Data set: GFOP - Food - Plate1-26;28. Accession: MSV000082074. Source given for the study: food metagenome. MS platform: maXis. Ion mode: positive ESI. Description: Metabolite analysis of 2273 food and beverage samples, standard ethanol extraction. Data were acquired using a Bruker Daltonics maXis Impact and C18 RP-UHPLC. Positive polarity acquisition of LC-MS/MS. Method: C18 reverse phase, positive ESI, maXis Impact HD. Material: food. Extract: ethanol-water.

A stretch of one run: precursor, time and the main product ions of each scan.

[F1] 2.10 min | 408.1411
strong (>30%): 241.0769 232.0710 217.0684
medium (5-30%): 320.1050 204.0612 235.0789 195.0874 194.0804 287.0674 144.0359

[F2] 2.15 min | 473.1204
strong (>30%): 315.0598 297.0493
medium (5-30%): 84.9585 316.0628 195.0880 279.0439 102.9698 298.0507
weak (<5%): 232.0751 293.0359

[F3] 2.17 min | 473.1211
strong (>30%): 315.0602 297.0498
medium (5-30%): 84.9594 279.0406 316.0640 298.0509 195.0875 102.9699
weak (<5%): 283.0560 287.0621

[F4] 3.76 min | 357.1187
strong (>30%): 311.1132 254.0918 312.1160
medium (5-30%): 226.0957 158.0612 255.0942 296.0855
weak (<5%): 185.0695 239.0641 217.0674

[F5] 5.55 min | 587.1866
strong (>30%): 587.1865
medium (5-30%): 499.1322 486.1567 437.0877 558.0135

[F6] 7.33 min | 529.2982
strong (>30%): 529.2993
weak (<5%): 401.2297 437.2590

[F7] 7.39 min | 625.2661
strong (>30%): 622.0293
medium (5-30%): 623.0323 540.0068 625.2672
weak (<5%): 558.0158 477.9876 475.9921 393.9703 455.9851 541.0087

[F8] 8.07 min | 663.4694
strong (>30%): 663.4656
medium (5-30%): 622.0305

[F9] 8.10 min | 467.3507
strong (>30%): 467.3493 465.3328

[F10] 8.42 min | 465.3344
strong (>30%): 465.3332
medium (5-30%): 465.2786

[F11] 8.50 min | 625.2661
strong (>30%): 622.0286
medium (5-30%): 625.2659 623.0319 538.2576 540.0059 565.2452 566.2493
weak (<5%): 539.2601 477.9874 558.0157

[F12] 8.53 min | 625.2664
strong (>30%): 622.0287
medium (5-30%): 623.0324 540.0058 625.2659
weak (<5%): 558.0163 477.9888 393.9673 538.2580 455.9873 475.9931

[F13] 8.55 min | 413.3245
strong (>30%): 413.3229 339.2179
medium (5-30%): 357.2275 321.2106 340.2243 184.0704 359.2457 163.0159 86.0965 269.1861

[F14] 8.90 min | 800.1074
strong (>30%): 184.0730
medium (5-30%): 381.2639 788.6059 146.9816
weak (<5%): 421.2561 153.1253 185.0768 422.2569 605.5549 143.0720

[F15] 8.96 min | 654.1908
strong (>30%): 594.1681 596.1673 595.1729
medium (5-30%): 597.1709 494.1505 496.1615 539.2445
weak (<5%): 654.1885 522.1415 524.1318

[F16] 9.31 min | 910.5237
strong (>30%): 305.9802 910.5247
medium (5-30%): 306.9839 605.5489 307.9864 283.0190
weak (<5%): 184.0682 303.9869 631.5712 104.1050

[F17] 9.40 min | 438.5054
strong (>30%): 438.5018
medium (5-30%): 437.3376

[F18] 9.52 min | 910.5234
strong (>30%): 305.9799 910.5237
medium (5-30%): 306.9817 307.9839 605.5489 303.9822
weak (<5%): 104.1078 283.9991 908.5292 810.5967

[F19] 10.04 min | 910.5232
strong (>30%): 305.9796 910.5252
medium (5-30%): 306.9813 307.9828 908.5342
weak (<5%): 303.9851 283.9962 283.0203 606.5632 605.5622

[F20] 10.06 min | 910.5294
strong (>30%): 305.9802 910.5248
medium (5-30%): 306.9814 303.9860 307.9824
weak (<5%): 283.9962 104.1075 283.0156 605.5500 908.5222

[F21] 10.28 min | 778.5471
strong (>30%): 381.2650 143.0700 778.5493 363.2509 153.1268 184.0737 634.5835 135.1150
medium (5-30%): 382.2627 229.1415

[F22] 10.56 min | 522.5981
strong (>30%): 522.5980
weak (<5%): 381.3324

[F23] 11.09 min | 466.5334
strong (>30%): 466.5352
weak (<5%): 242.2886

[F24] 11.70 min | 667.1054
strong (>30%): 667.1057
medium (5-30%): 652.1036 505.3345

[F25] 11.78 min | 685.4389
strong (>30%): 685.4351
weak (<5%): 683.4280

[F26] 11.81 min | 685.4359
strong (>30%): 685.4358
weak (<5%): 609.4056

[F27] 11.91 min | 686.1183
strong (>30%): 686.1189
medium (5-30%): 670.7833 452.2827 683.4416

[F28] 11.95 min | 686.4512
strong (>30%): 686.4467
medium (5-30%): 365.2251 671.4493

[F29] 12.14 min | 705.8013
strong (>30%): 705.7982
medium (5-30%): 690.1268 394.2361 510.3268 690.4623
